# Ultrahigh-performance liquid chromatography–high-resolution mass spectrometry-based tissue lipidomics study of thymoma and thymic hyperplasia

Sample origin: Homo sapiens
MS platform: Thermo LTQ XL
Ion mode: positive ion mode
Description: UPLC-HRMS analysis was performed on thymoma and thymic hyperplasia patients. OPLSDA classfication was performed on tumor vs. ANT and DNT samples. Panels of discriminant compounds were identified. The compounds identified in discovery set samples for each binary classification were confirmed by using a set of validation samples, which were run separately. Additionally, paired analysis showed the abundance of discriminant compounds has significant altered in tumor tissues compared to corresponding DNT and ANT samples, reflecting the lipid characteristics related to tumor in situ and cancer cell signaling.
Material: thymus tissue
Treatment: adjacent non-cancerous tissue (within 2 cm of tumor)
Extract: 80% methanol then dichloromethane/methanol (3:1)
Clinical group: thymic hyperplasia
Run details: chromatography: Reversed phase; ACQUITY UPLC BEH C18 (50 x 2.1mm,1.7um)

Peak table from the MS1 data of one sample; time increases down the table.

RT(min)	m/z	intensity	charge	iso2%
1.01	617.596	4.4e4	1	-
1.01	480.343	4.1e4	-	-
1.01	318.219	3.4e4	-	-
1.01	364.215	2.6e4	1	-
1.01	263.237	2.0e4	-	-
1.01	351.323	2.0e4	-	-
1.01	554.174	2.0e4	1	22
1.01	456.289	1.7e4	-	-
1.01	581.500	1.2e4	-	-
1.02	526.313	7.7e4	1	-
1.02	672.524	1.4e4	1	-
1.02	716.549	1.4e4	1	-
1.04	314.342	3.9e4	1	-
1.04	376.318	2.8e4	-	-
1.04	369.384	2.8e4	1	-
1.04	600.416	2.6e4	-	-
1.04	628.498	2.5e4	-	-
1.04	125.986	1.7e4	-	-
1.04	280.272	1.6e4	-	-
1.06	298.347	7.6e4	1	-
1.06	408.293	6.7e4	1	-
1.06	167.013	5.7e4	-	-
1.06	350.326	4.2e4	-	-
1.06	482.360	4.1e4	1	-
1.06	601.424	2.0e4	1	-
1.06	280.257	1.9e4	-	-
1.06	270.280	1.9e4	-	-
1.06	454.388	1.5e4	-	-
1.06	898.600	1.1e4	2	-
1.07	284.331	7.8e4	1	-
1.07	177.034	6.7e4	-	-
1.07	464.313	4.3e4	1	-
1.07	584.472	3.3e4	1	-
1.07	170.066	2.7e4	-	-
1.07	582.406	1.8e4	-	-
1.07	508.374	1.6e4	-	-
1.07	876.588	1.5e4	-	-
1.07	399.394	1.3e4	-	-
1.07	645.464	1.1e4	2	-
1.09	186.044	6.0e4	-	-
1.09	540.446	2.9e4	1	-
1.09	854.574	1.5e4	2	-
1.09	667.477	1.1e4	2	-
1.12	496.419	2.9e4	1	-
1.12	326.305	2.0e4	-	-
1.13	568.426	6.3e4	1	-
1.13	452.394	2.0e4	1	-
1.13	411.394	1.5e4	-	-
1.13	462.393	1.2e4	-	-
1.13	372.347	1.1e4	-	-
1.15	282.272	5.5e4	1	-
1.15	551.424	3.9e4	1	-
1.15	273.291	3.1e4	-	-
1.15	330.246	2.4e4	-	-
1.15	382.331	1.9e4	-	-
1.15	181.122	1.7e4	-	-
1.15	356.388	1.4e4	-	-
1.17	320.235	5.5e4	1	-
1.17	366.300	3.0e4	-	-
1.17	258.280	2.4e4	-	-
1.17	408.368	2.3e4	-	-
1.17	199.998	1.9e4	-	-
1.17	563.488	1.6e4	1	-
1.17	282.304	1.4e4	-	-
1.17	563.620	1.4e4	-	-
1.17	563.612	1.3e4	-	-
1.17	563.481	1.3e4	1	-
1.17	550.387	1.3e4	1	-
1.17	679.519	1.2e4	1	-
1.18	665.576	4.1e4	-	-
1.18	723.159	3.0e4	2	-
1.18	631.525	2.9e4	1	-
1.18	327.337	2.7e4	1	-
1.18	624.532	1.4e4	-	-
1.18	352.393	1.2e4	-	-
1.20	260.238	1.0e5	1	-
1.20	647.502	6.0e4	1	-
1.20	549.409	3.6e4	1	-
1.20	863.793	3.4e4	2	-
1.20	198.120	2.8e4	-	-
1.20	963.639	2.8e4	1	-
1.20	564.536	2.3e4	-	-
1.20	564.532	2.3e4	-	-
1.20	567.418	2.2e4	-	-
1.20	1005.686	1.7e4	1	-
1.20	913.798	1.6e4	-	-
1.20	452.313	1.5e4	-	-
1.20	574.534	1.4e4	2	-
1.20	140.890	1.3e4	-	-
1.20	283.276	1.2e4	-	-
1.20	846.673	1.1e4	-	-
1.21	625.532	5.1e4	1	-
1.21	928.774	2.8e4	1	20
1.21	917.784	1.9e4	1	-
1.21	856.307	1.5e4	2	-
1.21	214.090	1.5e4	-	-
1.21	582.523	1.4e4	2	-
1.23	105.042	1.1e5	-	-
1.23	678.581	3.5e4	1	-
1.23	244.191	2.8e4	-	-
1.23	364.342	1.4e4	-	-
1.23	918.745	1.2e4	1	-
1.24	282.285	6.4e4	1	-
1.24	563.567	5.8e4	1	-
1.24	623.529	4.4e4	-	-
1.24	727.600	4.3e4	1	-
1.24	228.196	3.8e4	1	-
1.24	198.121	2.7e4	-	-
1.24	412.378	2.1e4	-	-
1.24	666.579	1.5e4	-	-
1.24	913.753	1.4e4	1	-
1.24	482.338	1.1e4	-	-
1.26	282.273	7.0e4	1	-
1.26	366.232	6.5e4	1	-
1.26	688.368	3.4e4	1	-
1.26	912.796	2.0e4	-	-
1.26	370.277	1.9e4	-	-
1.27	589.565	2.2e4	1	-
1.27	308.295	2.1e4	-	-
1.27	458.305	2.1e4	-	-
1.27	453.441	1.7e4	-	-
1.27	508.374	1.4e4	-	-
1.29	546.436	3.1e4	1	-
1.30	296.295	2.7e4	-	-
1.30	384.357	1.6e4	-	-
1.32	199.998	1.2e4	-	-
1.33	334.310	1.5e4	-	-
1.33	444.362	1.4e4	-	-
1.33	356.279	1.2e4	-	-
1.35	104.107	9.2e4	-	-
1.35	384.360	1.2e4	-	-
1.38	167.013	1.0e5	-	-
1.38	467.456	3.3e4	1	-
1.40	409.330	1.8e4	1	-
1.40	510.391	1.6e4	1	-
1.41	112.087	7.5e4	-	-
1.41	122.096	3.3e4	-	-
1.41	703.506	1.8e4	2	-
1.43	725.519	1.5e4	2	-
1.46	681.494	2.1e4	2	-
1.48	716.400	2.7e4	1	-
1.48	316.309	2.0e4	-	-
1.48	744.431	1.2e4	1	-
1.50	659.481	2.7e4	2	-
1.50	162.112	1.5e4	-	-
1.50	585.429	1.3e4	-	-
1.51	116.143	2.5e4	-	-
1.51	328.321	1.7e4	-	-
1.53	637.467	1.9e4	2	-
1.53	324.326	1.7e4	-	-
1.57	615.455	1.7e4	2	-
1.57	198.116	1.1e4	-	-
1.58	344.262	5.1e4	-	-
1.58	621.628	1.7e4	1	-
1.58	368.247	1.3e4	-	-
1.58	660.570	1.3e4	1	-
1.58	447.325	1.2e4	1	-
1.60	306.277	1.5e4	-	-
1.60	358.277	1.1e4	-	-
1.62	301.322	6.4e4	1	-
1.62	105.042	1.9e4	-	-
1.63	332.293	8.3e4	1	-
1.63	549.408	3.0e4	1	-
1.63	198.119	1.3e4	-	-
1.65	647.644	3.6e4	-	-
1.65	641.594	1.9e4	1	-
1.65	284.290	1.3e4	-	-
1.66	654.581	6.3e4	1	8
1.66	394.262	2.0e4	-	-
1.70	680.598	1.1e5	1	6
1.70	413.265	1.1e4	-	-
1.71	288.269	5.6e4	1	-
1.71	648.647	1.5e4	-	-
1.71	456.367	1.2e4	-	-
1.73	456.441	8.6e4	1	-
1.75	645.628	3.4e4	1	-
1.75	565.403	1.7e4	-	-
1.76	336.326	9.6e4	1	-
1.78	490.424	1.3e4	1	-
1.80	336.312	1.7e4	-	-
1.86	429.372	1.9e4	-	-
1.86	446.398	1.3e4	1	-
1.88	326.342	2.7e4	-	-
1.88	479.372	1.5e4	1	-
1.92	368.425	1.8e4	1	-
1.93	407.386	7.9e4	1	-
1.97	434.305	2.0e4	1	-
2.02	490.344	5.5e4	1	-
2.02	518.375	3.4e4	1	-
2.02	473.317	1.1e4	-	-
2.04	934.639	2.4e4	1	16
2.05	431.178	4.8e4	1	-
2.07	636.571	2.9e4	1	8
2.09	174.160	9.0e4	-	-
2.16	125.986	5.1e4	-	-
2.18	542.431	1.5e4	1	-
2.21	495.487	1.2e4	1	-
2.23	104.070	1.4e4	-	-
2.25	118.086	1.2e5	-	-
2.25	436.341	1.5e4	-	-
